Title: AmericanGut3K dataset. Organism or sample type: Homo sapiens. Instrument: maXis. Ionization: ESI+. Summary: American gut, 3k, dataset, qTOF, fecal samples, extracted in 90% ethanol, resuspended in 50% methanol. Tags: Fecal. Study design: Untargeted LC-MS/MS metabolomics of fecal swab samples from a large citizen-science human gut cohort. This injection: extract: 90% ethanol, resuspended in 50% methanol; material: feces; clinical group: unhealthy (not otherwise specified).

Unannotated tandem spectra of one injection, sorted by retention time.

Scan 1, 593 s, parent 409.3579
strong (>30%): 187.1231 409.3586
medium (5-30%): 135.1179 186.1155 199.1246 213.1302 275.1976 306.1898
weak (<5%): 129.0150 131.0716 147.0996 171.0921 185.0877 188.1225 203.1842 207.2087 241.1703 339.3003

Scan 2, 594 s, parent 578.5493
strong (>30%): 270.2804 560.5432 561.5460 575.3981 578.5478
medium (5-30%): 88.9390 240.2633 252.2711 264.2736 271.2575 271.2840 288.2889 297.3105 428.3551 513.8370 561.4409 562.5475 575.4806 575.5269 576.3708 576.4215 576.5196

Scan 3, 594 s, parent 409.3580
strong (>30%): 187.1222 409.3593
medium (5-30%): 98.9848 131.0589 170.0844 173.1080 199.1212 213.1457 395.3275 400.1808 407.2232
weak (<5%): 121.1032 186.1155 188.1401 189.1640 200.1326 311.2761 327.1397 361.3285 394.3151 407.4048 407.8537

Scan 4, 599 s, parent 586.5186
strong (>30%): 586.5135
medium (5-30%): 264.2668 566.5450 572.5354 584.5638
weak (<5%): 135.1186 195.1365 197.0760 265.2674 266.2861 268.2654 269.2677 280.2944 284.2917 298.3152 300.2899 548.5377 565.4305 567.5746 568.5136 584.5072 584.7928

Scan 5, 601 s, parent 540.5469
strong (>30%): 252.2688 264.2685 265.2729 270.2777 520.5104 521.5164 522.5225 523.5282
medium (5-30%): 101.0737 236.2356 242.2520 253.2730 271.2792 281.2949 282.2852 283.2580 283.2868 288.2934 299.3153 502.5003 505.5174
weak (<5%): 522.8132

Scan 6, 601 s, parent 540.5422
strong (>30%): 264.2683 520.5115 522.5267 540.5355
medium (5-30%): 236.2368 252.2682 254.2811 256.2679 265.2729 270.2791 271.2814 280.3005 282.2782 284.2923 298.3087 302.3091 502.4971 505.5088 521.5123 523.5255
weak (<5%): 504.5130 538.4637

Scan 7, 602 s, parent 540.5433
strong (>30%): 522.5261 540.5355
medium (5-30%): 242.2490 252.2717 256.2679 264.2691 265.2683 270.2765 271.2844 282.2773 284.2943 298.3115 505.5192 520.5154 521.5140 523.5272
weak (<5%): 101.0721 207.0974 280.3036 502.4959 504.5179 538.4291

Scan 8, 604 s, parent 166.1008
strong (>30%): 124.0860 166.0995
medium (5-30%): 84.0427 125.0687 125.0882 149.0876
weak (<5%): 94.0303 109.0385 123.0927 125.1089 148.0935

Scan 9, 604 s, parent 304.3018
strong (>30%): 304.3022
medium (5-30%): 91.0478 95.0859 149.1302 159.0953 160.0928 162.1733 212.2373

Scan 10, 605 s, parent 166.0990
strong (>30%): 124.0866 166.0966
medium (5-30%): 125.0786 149.0848
weak (<5%): 83.0492 126.0671

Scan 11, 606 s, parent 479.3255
strong (>30%): 479.3227
medium (5-30%): 98.9832 225.1262 298.0163 382.8906 476.3915 476.4243 477.4356
weak (<5%): 112.0327 124.9362 149.1299 157.1078 179.0665 296.2553 311.1460 421.1817 437.2281 477.3354

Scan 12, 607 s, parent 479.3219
strong (>30%): 479.3252
medium (5-30%): 98.9852 124.9364 220.1493 311.1369 477.4246
weak (<5%): 221.2212 242.2436 267.1677 270.2033 322.3133 354.3100 365.9825 403.1967 419.3053 433.3027 435.3617 471.3434

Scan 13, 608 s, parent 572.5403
strong (>30%): 264.2679 265.2758 572.5369
medium (5-30%): 85.1029 129.8838 136.1133 169.1012 175.0583 240.2620 244.2048 251.2478 252.2630 263.2559 282.2798 300.2791 330.7023 344.3025 551.4880 552.3593 569.4574 569.5750 570.4179

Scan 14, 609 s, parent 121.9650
strong (>30%): 121.9651
medium (5-30%): 121.0844 122.0981

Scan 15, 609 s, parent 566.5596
strong (>30%): 264.2692 265.2740 546.5246 548.5385 566.5517
medium (5-30%): 204.2226 210.9724 252.2719 266.2790 281.2958 282.2780 283.2826 284.2933 302.3029 309.3249 528.5186 530.5327 547.5301 549.5330 563.3697 564.4722
weak (<5%): 563.5214

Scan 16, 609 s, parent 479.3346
strong (>30%): 98.9877 185.1223 311.1296 476.4261
medium (5-30%): 211.1177 267.1403 282.3095 432.3588 438.4655 448.4055 461.3763 465.4275 477.4022

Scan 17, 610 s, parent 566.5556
strong (>30%): 264.2684 266.2845 546.5201 547.5267 548.5398 549.5438 566.5525
medium (5-30%): 109.0970 125.1400 252.2640 265.2715 282.2823 284.2916 285.2970 530.5255 549.7473 550.0081 563.2793 563.5223 564.3517 564.3979 564.5273

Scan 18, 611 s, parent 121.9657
strong (>30%): 121.9652
medium (5-30%): 95.0628

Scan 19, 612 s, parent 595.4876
strong (>30%): 595.4891
medium (5-30%): 124.0925 137.1318 264.2792 268.1379 284.2659 574.5461 593.2916 593.3416 593.4326
weak (<5%): 177.0768 266.2821 381.3456 432.3544 487.4120 524.5262 549.2726 556.5444 592.4044 592.4561 592.5077 593.6692

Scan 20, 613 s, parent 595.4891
strong (>30%): 595.4878
medium (5-30%): 227.0873 254.2712 264.9713 470.5482 556.5436 592.4507 592.4949 593.4493
weak (<5%): 131.0875 231.0764 240.1210 264.0429 297.0790 299.3063 311.3034 537.2753 574.5406 575.4445 578.5381 593.3831 593.5068

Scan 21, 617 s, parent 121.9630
strong (>30%): 121.9661
medium (5-30%): 79.0541 82.0647

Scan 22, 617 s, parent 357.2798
strong (>30%): 357.2765
medium (5-30%): 99.0820 135.0993 135.1195 146.1053 153.0927 161.1207 162.1392 168.1079 175.1104 175.1493 187.1458 193.1221 203.1420 205.1583 207.1493 211.1476 215.1841 217.1933 220.8438 229.1816 247.1663

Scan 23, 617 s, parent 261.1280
strong (>30%): 115.0552 120.0575 137.1055 162.1014 179.0656 179.1061 217.1323

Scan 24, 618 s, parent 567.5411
strong (>30%): 284.2964 548.5397 549.5499
medium (5-30%): 136.1200 241.9640 254.2807 264.2650 265.2579 266.2898 282.2784 283.2953 285.2993 302.3072 303.3074 530.5334 532.4588 547.5244 549.5015 550.5414 564.5049 565.4803 565.5644

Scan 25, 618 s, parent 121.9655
strong (>30%): 121.9667 122.0928

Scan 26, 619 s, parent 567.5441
strong (>30%): 284.2952 548.5398 549.5477
medium (5-30%): 95.0878 254.2839 266.2839 282.2827 283.2736 285.2976 286.3091 302.3008 530.5256
weak (<5%): 81.0729 112.0800 144.0872 264.2675 267.2929 281.2508 303.3079 546.5194 564.4800 565.5732

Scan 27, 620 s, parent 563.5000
strong (>30%): 266.2847 284.2946 548.5405
medium (5-30%): 81.0720 125.1313 139.1481 254.2847 263.2357 264.2676 281.2517 282.2789 302.3098 399.1360 530.5391 549.5410 560.3951 561.3251
weak (<5%): 171.1458 263.3275 264.2430 278.2791 561.4025

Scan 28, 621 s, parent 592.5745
strong (>30%): 574.5582 575.5604 589.5386 592.5719
medium (5-30%): 81.0714 159.0894 232.1919 254.2679 264.2646 266.2820 284.3000 291.2671 310.3070 312.3225 542.4518 572.5327 588.4568 589.2906 589.3802 589.4204 590.0583 590.5710

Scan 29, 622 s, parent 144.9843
strong (>30%): 121.9661 131.9615 144.9818
weak (<5%): 103.9556 104.0464 121.8752 122.9697 123.9583 132.9620

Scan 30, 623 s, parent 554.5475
strong (>30%): 536.5399 537.5417 554.5502
medium (5-30%): 101.0721 124.0836 165.0935 239.9226 255.2745 270.2760 284.2892 285.2967 294.3214 298.3063 317.3261 362.6853 519.5507 534.5247 551.2767 551.3550 551.4506 552.4795 552.5323

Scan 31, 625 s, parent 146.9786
strong (>30%): 123.9641 133.9594 146.9800
medium (5-30%): 87.0232
weak (<5%): 122.9707

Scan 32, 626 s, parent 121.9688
strong (>30%): 121.9667
medium (5-30%): 82.0629

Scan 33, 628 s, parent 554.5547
strong (>30%): 536.5380 537.5502 554.5507
medium (5-30%): 87.0453 246.1545 252.2647 270.2766 280.2995 284.2946 288.2925 298.3103
weak (<5%): 95.0836 99.1152 111.1225 253.2751 254.2962 266.2867 282.2769 300.3286 331.1254 539.4493 539.5255

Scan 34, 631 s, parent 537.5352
strong (>30%): 101.0722 282.2801 299.3049 537.5309
medium (5-30%): 128.1053 150.1373 254.2345 264.2650 265.2715 281.2936 281.7940 282.1780 282.2379 283.2865 300.3134 480.3474 520.5114 534.2684 535.4120
weak (<5%): 93.0701 198.8867 391.0040
